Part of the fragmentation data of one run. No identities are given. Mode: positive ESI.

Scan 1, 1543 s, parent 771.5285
<x>177.2269 221.2484 265.2997 309.2042 313.3473 353.2321 357.2427 547.3938 683.4812 727.4980</x>
<abundance>41 33 42 46 72 48 87 100 37 51</abundance>

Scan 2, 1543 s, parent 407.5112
<x>360.3624 361.3950</x>
<abundance>100 24</abundance>

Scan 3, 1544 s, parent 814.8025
<x>177.1844 247.0910 353.2599 541.4013 547.4049 795.5662 796.7676 797.6662 798.5968 812.6673</x>
<abundance>6 11 5 11 10 39 22 100 43 6</abundance>

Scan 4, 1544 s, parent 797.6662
<x>177.1744 221.2652 265.2968 309.2880 339.3475 353.3012 383.2473 397.2662 547.4293 548.5022</x>
<abundance>21 21 28 43 40 21 30 24 100 23</abundance>

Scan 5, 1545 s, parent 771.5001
<x>177.1430 221.1555 265.1030 309.2281 313.3791 353.2377 357.3109 547.3915 683.5524 727.5359</x>
<abundance>44 42 55 41 91 53 91 100 54 50</abundance>

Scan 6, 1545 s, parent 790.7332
<x>265.2524 309.2830 313.3554 353.2944 357.3071 406.4492 547.3870 771.5256 772.5941 773.6367</x>
<abundance>3 3 4 3 5 22 5 100 46 12</abundance>

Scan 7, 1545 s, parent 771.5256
<x>177.1153 309.2841 313.3121 353.3424 357.2039 397.2769 441.3249 547.4082 683.5323 727.5866</x>
<abundance>33 35 68 49 89 30 32 100 42 49</abundance>

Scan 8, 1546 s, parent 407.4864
<x>360.3722 361.4176</x>
<abundance>100 26</abundance>

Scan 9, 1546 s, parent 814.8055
<x>177.2049 247.1227 269.1013 541.4310 547.3939 795.6469 796.7864 797.6584 798.5814 812.6132</x>
<abundance>5 14 7 14 10 48 28 100 42 8</abundance>

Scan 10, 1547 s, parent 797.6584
<x>177.1844 265.2573 309.3093 339.3652 353.2648 383.4209 547.4405 548.4722 709.6252 753.4724</x>
<abundance>19 25 33 31 20 30 100 25 22 27</abundance>

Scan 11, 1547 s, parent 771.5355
<x>177.1406 221.1655 265.2626 309.2631 353.2276 357.3014 397.3760 547.3956 683.5375 727.6248</x>
<abundance>45 35 44 48 42 91 39 100 43 56</abundance>

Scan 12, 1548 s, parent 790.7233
<x>265.1551 309.1628 313.3550 357.3030 406.3836 547.4726 771.5355 772.5920 773.6363 774.6757</x>
<abundance>3 3 4 5 32 5 100 43 13 3</abundance>

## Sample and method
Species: Halococcoides cellulosivorans
Mass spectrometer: LTQ XL
Preparation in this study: Freeze-dried biomass extracted by modified Bligh-Dyer, redissolved in hexane:isopropanol:water, analysed by normal-phase HPLC-ion trap MS (LTQ XL).
Material: archaeal biomass lipid extract
Setting: hypersaline lake isolate
Dataset: Lipidome of archaea From Hypersaline Lakes2
Keywords: amylolytic natronoarchaea, sulfur-respiring haloarchaea, hypersaline lakes, lipids, archaea
